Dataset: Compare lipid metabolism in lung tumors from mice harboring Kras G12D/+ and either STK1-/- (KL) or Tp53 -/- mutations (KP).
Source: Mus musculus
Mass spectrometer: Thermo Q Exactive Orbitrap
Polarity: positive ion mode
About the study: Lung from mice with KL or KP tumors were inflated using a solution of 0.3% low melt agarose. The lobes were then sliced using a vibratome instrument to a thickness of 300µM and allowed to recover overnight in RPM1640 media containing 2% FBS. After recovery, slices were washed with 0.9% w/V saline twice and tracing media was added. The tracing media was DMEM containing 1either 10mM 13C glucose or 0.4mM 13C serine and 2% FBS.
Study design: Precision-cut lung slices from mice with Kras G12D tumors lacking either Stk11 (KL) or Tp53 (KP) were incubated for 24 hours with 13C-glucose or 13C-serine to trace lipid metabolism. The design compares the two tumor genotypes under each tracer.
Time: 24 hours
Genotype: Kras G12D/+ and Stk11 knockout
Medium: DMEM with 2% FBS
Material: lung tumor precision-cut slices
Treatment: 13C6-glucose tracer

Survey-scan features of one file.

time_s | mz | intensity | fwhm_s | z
680 | 1532.065 | 2.2e6 | 4 | 1
680 | 844.614 | 1.9e6 | 6 | 1
680 | 1566.073 | 1.6e6 | 9 | -
680 | 782.570 | 1.1e6 | 11 | -
680 | 520.508 | 1.0e6 | 5 | -
681 | 531.407 | 4.2e6 | 5 | 1
681 | 763.567 | 4.0e6 | 5 | -
681 | 1529.078 | 3.9e6 | 5 | 1
681 | 766.577 | 3.3e6 | 5 | -
681 | 762.563 | 3.1e6 | 5 | -
681 | 761.561 | 2.6e6 | 6 | -
681 | 1446.053 | 2.5e6 | 6 | 1
681 | 823.597 | 1.6e6 | 6 | -
681 | 1611.084 | 1.5e6 | 5 | -
681 | 820.586 | 1.5e6 | 7 | -
681 | 771.594 | 1.3e6 | 6 | -
681 | 620.591 | 1.2e6 | 9 | -
681 | 1495.105 | 1.1e6 | 4 | 1
681 | 1624.078 | 9.6e5 | 5 | 1
681 | 746.591 | 5.6e6 | 7 | -
681 | 751.570 | 4.7e6 | 8 | 1
681 | 767.581 | 4.7e6 | 6 | 1
681 | 791.552 | 2.5e6 | 12 | -
681 | 1469.096 | 2.1e6 | 5 | 1
681 | 802.557 | 2.0e6 | 5 | 1
681 | 1587.084 | 1.3e6 | 4 | 1
681 | 1555.086 | 1.3e6 | 8 | -
681 | 618.584 | 1.1e6 | 6 | -
681 | 617.581 | 1.1e6 | 9 | -
681 | 616.578 | 9.7e5 | 7 | -
681 | 1519.074 | 9.2e5 | 3 | -
682 | 799.548 | 1.0e7 | 5 | 1
682 | 1488.081 | 6.8e6 | 5 | 1
682 | 1505.078 | 5.8e6 | 6 | 1
682 | 798.594 | 5.1e6 | 6 | 1
682 | 840.556 | 2.1e6 | 9 | -
682 | 1491.093 | 1.5e6 | 3 | -
682 | 1642.099 | 9.0e5 | 7 | 1
682 | 752.519 | 9.8e6 | 9 | 1
682 | 653.550 | 9.1e6 | 9 | 1
682 | 737.561 | 8.6e6 | 6 | 1
682 | 736.490 | 4.8e6 | 6 | 1
682 | 822.594 | 4.3e6 | 6 | -
682 | 819.583 | 3.4e6 | 5 | -
682 | 764.571 | 3.0e6 | 5 | -
682 | 608.550 | 2.7e6 | 12 | 1
682 | 739.500 | 2.2e6 | 5 | 1
682 | 916.589 | 1.3e6 | 5 | -
682 | 823.568 | 9.5e5 | 3 | -
682 | 657.234 | 9.2e5 | 6 | 3
683 | 747.594 | 6.3e6 | 6 | 1
683 | 1394.058 | 5.2e6 | 4 | 1
683 | 765.574 | 4.7e6 | 6 | -
683 | 913.579 | 4.6e6 | 6 | -
683 | 742.537 | 3.7e6 | 15 | 1
683 | 838.595 | 2.2e6 | 4 | 1
683 | 656.560 | 2.2e6 | 8 | -
683 | 776.521 | 2.0e6 | 7 | 1
683 | 676.566 | 1.5e6 | 5 | 1
683 | 1497.113 | 1.4e6 | 5 | 1
683 | 1567.077 | 1.4e6 | 7 | -
683 | 797.530 | 1.3e6 | 13 | -
683 | 915.585 | 1.1e6 | 6 | -
683 | 1026.693 | 1.0e6 | 5 | -
683 | 1418.058 | 9.4e5 | 4 | 1
683 | 930.606 | 7.1e6 | 6 | -
683 | 796.549 | 2.0e6 | 5 | -
683 | 933.616 | 1.8e6 | 6 | 1
683 | 1542.073 | 1.7e6 | 7 | 1
683 | 826.727 | 1.1e6 | 16 | -
683 | 1392.042 | 1.1e6 | 5 | -
683 | 821.530 | 1.0e6 | 4 | -
683 | 670.548 | 1.0e6 | 5 | -
683 | 671.551 | 8.9e5 | 3 | -
684 | 750.563 | 1.1e7 | 6 | -
684 | 753.574 | 4.6e6 | 5 | -
684 | 738.542 | 3.4e6 | 6 | 1
684 | 694.479 | 2.2e6 | 5 | 1
684 | 672.554 | 1.8e6 | 5 | 1
684 | 1418.020 | 1.2e6 | 6 | -
684 | 675.564 | 1.2e6 | 5 | -
684 | 752.570 | 1.1e6 | 3 | -
684 | 715.575 | 2.4e6 | 6 | 1
684 | 1558.083 | 2.0e6 | 5 | 1
684 | 1468.075 | 1.8e6 | 7 | -
684 | 834.525 | 1.8e6 | 11 | -
684 | 736.585 | 1.4e6 | 5 | -
684 | 930.839 | 1.1e6 | 7 | -
685 | 814.594 | 4.4e6 | 4 | 1
685 | 715.501 | 4.1e6 | 5 | 1
685 | 735.572 | 9.1e5 | 6 | -
685 | 691.501 | 5.3e6 | 6 | 1
685 | 591.534 | 5.1e6 | 5 | 1
685 | 1608.100 | 3.1e6 | 5 | 1
685 | 784.584 | 1.6e6 | 6 | -
685 | 554.513 | 1.6e6 | 8 | 1
685 | 824.580 | 1.5e6 | 7 | 1
685 | 594.544 | 1.2e6 | 4 | -
685 | 790.594 | 1.1e6 | 3 | -
685 | 858.523 | 1.1e6 | 11 | -
685 | 526.292 | 9.9e5 | 3 | -
685 | 701.534 | 9.2e5 | 5 | 1
686 | 826.535 | 3.3e6 | 5 | 1
686 | 873.584 | 2.9e6 | 6 | 1
686 | 613.555 | 2.9e6 | 6 | -
686 | 785.605 | 2.4e6 | 4 | 1
686 | 547.472 | 1.2e6 | 7 | -
686 | 1419.024 | 1.2e6 | 7 | -
686 | 620.465 | 1.1e6 | 4 | -
686 | 766.594 | 1.1e6 | 3 | -
686 | 817.559 | 9.5e5 | 10 | -
686 | 502.292 | 9.1e5 | 7 | -
687 | 596.565 | 5.6e6 | 5 | 1
687 | 1522.084 | 4.1e6 | 4 | 1
687 | 772.548 | 2.4e6 | 5 | 1
687 | 851.563 | 1.2e6 | 5 | -
687 | 1612.113 | 1.1e6 | 3 | -
687 | 1448.068 | 8.5e6 | 5 | 1
687 | 842.590 | 3.3e6 | 4 | 1
687 | 632.560 | 2.8e6 | 4 | 1
687 | 696.497 | 1.7e6 | 4 | -
687 | 734.568 | 1.4e6 | 5 | -
687 | 790.573 | 1.4e6 | 5 | -
687 | 818.592 | 1.3e6 | 6 | -
687 | 655.557 | 1.2e6 | 8 | -
687 | 870.754 | 9.9e5 | 9 | -
688 | 1510.084 | 1.0e7 | 5 | 1
688 | 889.580 | 7.7e6 | 4 | -
688 | 1584.099 | 5.1e6 | 4 | 1
688 | 1255.788 | 2.2e6 | 4 | 1
688 | 825.563 | 1.8e6 | 3 | 1
688 | 714.543 | 1.7e6 | 5 | -
688 | 892.589 | 1.6e6 | 5 | -
688 | 850.559 | 1.1e6 | 9 | -
688 | 1472.068 | 1.1e6 | 6 | -
688 | 1560.100 | 1.1e7 | 4 | 1
688 | 906.606 | 1.0e7 | 5 | -
688 | 1498.083 | 5.2e6 | 4 | 1
688 | 802.535 | 3.3e6 | 4 | 1
688 | 729.575 | 1.7e6 | 5 | -
688 | 1568.083 | 1.1e6 | 13 | -
688 | 860.806 | 1.1e6 | 17 | -
688 | 741.543 | 1.1e6 | 4 | -
689 | 765.516 | 9.3e6 | 4 | 1
689 | 691.574 | 1.8e6 | 4 | -
689 | 894.600 | 1.6e6 | 4 | 1
689 | 646.581 | 1.3e6 | 5 | 1
689 | 540.535 | 1.2e6 | 7 | -
689 | 516.426 | 1.1e6 | 4 | -
689 | 563.540 | 9.0e5 | 14 | -
689 | 1474.084 | 9.6e6 | 4 | 1
689 | 688.527 | 7.1e6 | 5 | 1
689 | 839.563 | 5.2e6 | 6 | -
689 | 897.584 | 3.0e6 | 4 | 1
689 | 746.533 | 1.9e6 | 6 | 1
689 | 835.621 | 1.2e6 | 3 | -
689 | 676.491 | 1.2e6 | 7 | -
689 | 1636.121 | 1.1e6 | 3 | -
689 | 1453.093 | 1.0e6 | 7 | -
689 | 748.548 | 9.0e5 | 9 | -
690 | 764.557 | 1.1e6 | 4 | -
690 | 637.556 | 2.3e6 | 4 | 1
691 | 741.516 | 8.2e6 | 4 | 1
691 | 1507.121 | 6.1e6 | 3 | 1
691 | 1581.136 | 3.9e6 | 3 | 1
691 | 1446.089 | 2.8e6 | 5 | 1
691 | 864.639 | 2.4e6 | 4 | 1
691 | 1634.115 | 1.8e6 | 4 | 1
691 | 721.633 | 1.2e6 | 3 | -
691 | 1408.096 | 1.2e6 | 3 | -
691 | 1637.124 | 1.1e6 | 4 | -
691 | 1469.079 | 9.8e5 | 8 | 1
691 | 713.607 | 9.7e6 | 4 | 1
691 | 717.621 | 6.9e6 | 4 | 1
691 | 1393.110 | 6.7e6 | 3 | 1
691 | 681.524 | 2.4e6 | 3 | 1
691 | 646.481 | 1.9e6 | 6 | 1
691 | 727.654 | 1.6e6 | 4 | -
691 | 1458.109 | 1.3e6 | 3 | -
692 | 857.579 | 9.7e6 | 5 | 1
692 | 711.600 | 7.1e6 | 4 | 1
692 | 1557.136 | 5.3e6 | 3 | 1
692 | 709.594 | 3.1e6 | 4 | 1
692 | 1610.109 | 2.1e6 | 8 | 1
692 | 723.640 | 1.7e6 | 4 | -
692 | 1444.084 | 1.4e6 | 4 | 1
692 | 712.526 | 7.0e6 | 4 | 1
692 | 717.515 | 4.8e6 | 4 | -
692 | 1441.076 | 2.8e6 | 4 | 1
692 | 614.559 | 1.7e6 | 2 | -
692 | 776.580 | 1.5e6 | 4 | -
693 | 661.527 | 6.7e6 | 6 | 1
693 | 1414.122 | 4.0e6 | 3 | -
693 | 1396.074 | 3.7e6 | 4 | 1
693 | 1533.138 | 2.3e6 | 3 | 1
693 | 579.534 | 2.2e6 | 5 | -
693 | 1496.121 | 1.9e6 | 6 | -
693 | 582.544 | 1.7e6 | 9 | -
693 | 836.522 | 1.4e6 | 5 | -
693 | 1422.150 | 5.6e6 | 3 | 1
693 | 1419.139 | 4.9e6 | 3 | 1
693 | 1424.067 | 4.1e6 | 4 | 1
693 | 1562.106 | 3.6e6 | 3 | -
693 | 1417.132 | 3.5e6 | 3 | 1
693 | 762.542 | 2.7e6 | 3 | -
693 | 795.563 | 1.9e6 | 5 | -
693 | 1428.170 | 1.9e6 | 2 | 1
693 | 1433.186 | 1.7e6 | 4 | 1
693 | 1468.106 | 1.5e6 | 4 | -
693 | 1498.128 | 1.4e6 | 6 | -
694 | 688.581 | 1.6e6 | 5 | -
694 | 1500.134 | 1.4e6 | 7 | -
694 | 1420.038 | 1.4e6 | 3 | -
694 | 1452.203 | 1.3e6 | 6 | -
694 | 1436.069 | 7.8e6 | 7 | 1
694 | 700.574 | 3.2e6 | 4 | -
694 | 1447.185 | 2.5e6 | 5 | -
694 | 1493.108 | 1.1e6 | 2 | -
694 | 795.603 | 8.9e5 | 4 | -
695 | 1367.058 | 2.0e6 | 5 | -
695 | 1497.122 | 1.6e6 | 6 | -
695 | 1504.146 | 1.3e6 | 4 | -
695 | 765.584 | 1.0e6 | 6 | -
695 | 833.579 | 8.8e6 | 8 | 1
695 | 737.641 | 7.0e6 | 7 | -
695 | 736.638 | 5.2e6 | 7 | -
695 | 1501.137 | 2.0e6 | 7 | 1
695 | 882.606 | 1.7e6 | 7 | -
695 | 865.579 | 1.7e6 | 7 | -
696 | 1499.130 | 2.2e6 | 7 | -
696 | 1454.208 | 1.3e6 | 4 | -
696 | 1446.183 | 2.8e6 | 6 | -
696 | 1448.190 | 2.3e6 | 5 | 1
696 | 1434.051 | 1.5e6 | 6 | -
696 | 1472.119 | 1.4e6 | 6 | -
697 | 1376.011 | 1.6e6 | 3 | -
698 | 771.563 | 3.3e6 | 5 | 1
698 | 812.522 | 2.9e6 | 5 | 1
698 | 682.561 | 1.0e6 | 3 | -
698 | 1470.085 | 3.1e6 | 3 | 1
698 | 1444.036 | 2.4e6 | 3 | 1
698 | 742.520 | 2.0e6 | 4 | -
698 | 767.597 | 1.6e6 | 3 | -
698 | 1494.054 | 1.3e6 | 3 | -
698 | 1520.086 | 1.1e6 | 6 | -
699 | 1450.083 | 6.0e6 | 5 | 1
699 | 670.480 | 5.0e6 | 5 | 1
699 | 738.541 | 4.3e6 | 5 | 1
699 | 1474.084 | 3.0e6 | 5 | 1
699 | 655.566 | 2.6e6 | 5 | -
699 | 736.584 | 2.1e6 | 2 | -
699 | 932.622 | 2.0e6 | 3 | -
699 | 1426.027 | 1.9e6 | 4 | 1
699 | 1370.024 | 1.9e6 | 3 | 1
699 | 915.595 | 1.2e6 | 2 | -
699 | 603.534 | 1.2e6 | 4 | -
699 | 1586.116 | 1.1e6 | 3 | -
699 | 648.496 | 1.0e6 | 5 | -
699 | 1512.099 | 1.0e7 | 4 | 1
699 | 747.563 | 7.0e6 | 4 | 1
699 | 739.510 | 6.6e6 | 5 | -
699 | 814.559 | 5.4e6 | 5 | 1
699 | 880.584 | 3.9e6 | 3 | 1
699 | 704.523 | 3.2e6 | 7 | -
699 | 822.745 | 3.0e6 | 6 | -
699 | 1483.094 | 2.8e6 | 3 | 1
699 | 894.754 | 2.7e6 | 5 | 1
699 | 791.532 | 2.4e6 | 3 | -
699 | 667.501 | 2.3e6 | 4 | -
699 | 800.611 | 2.1e6 | 3 | -
699 | 610.567 | 1.9e6 | 5 | 1
699 | 771.604 | 1.2e6 | 3 | -
699 | 658.575 | 9.8e5 | 3 | -
700 | 738.645 | 1.0e7 | 4 | 1
700 | 788.522 | 9.5e6 | 4 | 1
700 | 794.589 | 6.7e6 | 4 | 1
700 | 714.542 | 6.2e6 | 7 | -
700 | 608.560 | 5.1e6 | 4 | 1
700 | 777.564 | 4.8e6 | 3 | 1
700 | 678.543 | 4.2e6 | 4 | 1
700 | 766.595 | 3.3e6 | 5 | -
700 | 1402.026 | 2.2e6 | 3 | -
700 | 1496.102 | 2.0e6 | 3 | -
700 | 928.832 | 1.5e6 | 5 | -
700 | 525.537 | 3.9e6 | 3 | 1
700 | 672.496 | 1.8e6 | 7 | -
700 | 1404.038 | 1.6e6 | 5 | -
700 | 1500.096 | 1.5e6 | 3 | 1
700 | 1565.130 | 1.1e6 | 3 | -
701 | 716.558 | 8.8e6 | 6 | -
701 | 1448.116 | 6.5e6 | 4 | 1
701 | 764.522 | 6.2e6 | 4 | 1
701 | 1472.104 | 4.9e6 | 2 | -
701 | 1447.112 | 4.1e6 | 4 | -
701 | 1463.167 | 2.9e6 | 4 | -
701 | 1476.095 | 2.6e6 | 5 | 1
701 | 536.503 | 2.5e6 | 6 | -
701 | 543.547 | 2.4e6 | 4 | -
701 | 818.569 | 2.2e6 | 4 | -
701 | 767.530 | 1.8e6 | 5 | -
701 | 1470.192 | 1.5e6 | 3 | -
701 | 1435.121 | 5.5e6 | 5 | 1
701 | 722.513 | 5.0e6 | 3 | -
701 | 1428.042 | 4.3e6 | 4 | 1
701 | 1523.110 | 3.6e6 | 6 | -
701 | 518.493 | 3.3e6 | 5 | 1
701 | 1470.050 | 1.2e6 | 3 | 1
702 | 751.616 | 1.1e7 | 8 | 1
702 | 763.657 | 2.0e6 | 7 | -
702 | 1493.196 | 1.9e6 | 6 | 1
702 | 1454.056 | 1.6e6 | 5 | -
702 | 759.644 | 5.4e6 | 7 | 1
702 | 754.626 | 3.4e6 | 6 | -
702 | 1485.170 | 3.1e6 | 7 | 1
703 | 1482.160 | 9.3e6 | 7 | 1
703 | 755.630 | 4.9e6 | 7 | 1
703 | 1522.107 | 4.8e6 | 5 | -
703 | 741.525 | 1.6e6 | 4 | -
704 | 1524.112 | 1.9e6 | 8 | 1
704 | 717.631 | 2.3e6 | 6 | 1
704 | 699.515 | 1.9e6 | 6 | -
705 | 1488.180 | 2.5e6 | 5 | 1
705 | 1431.060 | 2.0e6 | 7 | -
705 | 715.624 | 1.7e6 | 7 | -
705 | 795.572 | 1.8e6 | 12 | -
705 | 713.618 | 1.4e6 | 5 | -
706 | 719.639 | 1.8e6 | 4 | -
706 | 739.576 | 9.6e6 | 8 | -
706 | 698.512 | 4.3e6 | 7 | -
706 | 790.574 | 2.9e6 | 4 | 1
706 | 770.510 | 1.8e6 | 8 | -
706 | 737.389 | 1.5e6 | 7 | -
706 | 703.550 | 1.3e6 | 6 | -
707 | 693.516 | 6.7e6 | 5 | 1
707 | 856.584 | 2.5e6 | 4 | 1
707 | 746.511 | 2.0e6 | 6 | 1
707 | 814.558 | 1.2e6 | 5 | -
707 | 719.541 | 1.2e6 | 3 | -
707 | 770.570 | 3.8e6 | 6 | 1
707 | 794.569 | 3.2e6 | 6 | -
707 | 549.487 | 2.2e6 | 6 | -
707 | 1436.102 | 1.2e6 | 4 | -
708 | 840.574 | 2.9e6 | 5 | 1
708 | 945.773 | 1.9e6 | 5 | -
708 | 812.675 | 1.6e6 | 4 | -
708 | 894.754 | 1.6e6 | 4 | -
708 | 702.545 | 1.3e6 | 3 | -
708 | 717.590 | 7.9e6 | 4 | 1
708 | 704.559 | 5.2e6 | 5 | 1
708 | 692.513 | 3.9e6 | 6 | -
708 | 1549.151 | 3.5e6 | 3 | -
708 | 1499.123 | 2.5e6 | 3 | -
708 | 738.660 | 2.3e6 | 5 | -
709 | 828.551 | 7.4e6 | 4 | 1
709 | 870.753 | 3.7e6 | 4 | 1
709 | 550.491 | 1.1e6 | 5 | -
710 | 823.626 | 1.0e7 | 4 | 1
710 | 817.605 | 9.3e6 | 4 | -
710 | 816.602 | 7.1e6 | 3 | -
710 | 815.598 | 6.8e6 | 4 | -
710 | 1496.066 | 6.5e6 | 4 | 1
710 | 768.553 | 2.2e6 | 3 | 1
710 | 1625.175 | 2.0e6 | 3 | 1
710 | 728.522 | 1.3e6 | 5 | -
710 | 764.558 | 9.2e6 | 4 | 1
710 | 818.608 | 8.2e6 | 4 | -
710 | 1629.189 | 2.3e6 | 3 | -
710 | 1563.116 | 1.7e6 | 4 | -
710 | 724.528 | 1.5e6 | 3 | -
710 | 776.561 | 1.2e6 | 5 | -
711 | 1571.086 | 3.3e6 | 3 | -
711 | 805.555 | 3.1e6 | 3 | -
711 | 730.588 | 2.8e6 | 5 | -
711 | 1605.189 | 1.7e6 | 3 | -
711 | 731.590 | 3.2e6 | 4 | -
711 | 735.603 | 2.9e6 | 4 | 1
711 | 1508.136 | 2.1e6 | 5 | 1
712 | 728.580 | 2.3e6 | 5 | -
712 | 867.629 | 1.1e6 | 4 | -
712 | 793.606 | 1.1e7 | 6 | 1
712 | 799.626 | 8.9e6 | 7 | 1
712 | 792.603 | 6.0e6 | 6 | -
712 | 1579.181 | 5.0e6 | 5 | 1
712 | 790.595 | 4.6e6 | 6 | -
712 | 1497.109 | 2.7e6 | 5 | -
712 | 779.574 | 1.9e6 | 7 | -
712 | 1423.094 | 1.5e6 | 12 | -
713 | 1546.085 | 7.1e6 | 6 | 1
713 | 791.599 | 6.3e6 | 7 | -
713 | 698.570 | 1.5e6 | 5 | -
713 | 781.579 | 1.2e6 | 7 | -
713 | 804.551 | 4.5e6 | 8 | -
713 | 866.626 | 2.4e6 | 6 | -
713 | 1573.160 | 2.3e6 | 5 | 1
713 | 700.576 | 1.7e6 | 4 | -
713 | 775.559 | 1.5e6 | 5 | -
713 | 702.583 | 1.2e6 | 3 | -
714 | 1448.107 | 1.0e7 | 5 | 1
714 | 767.599 | 8.5e6 | 7 | -
714 | 1472.107 | 8.2e6 | 5 | 1
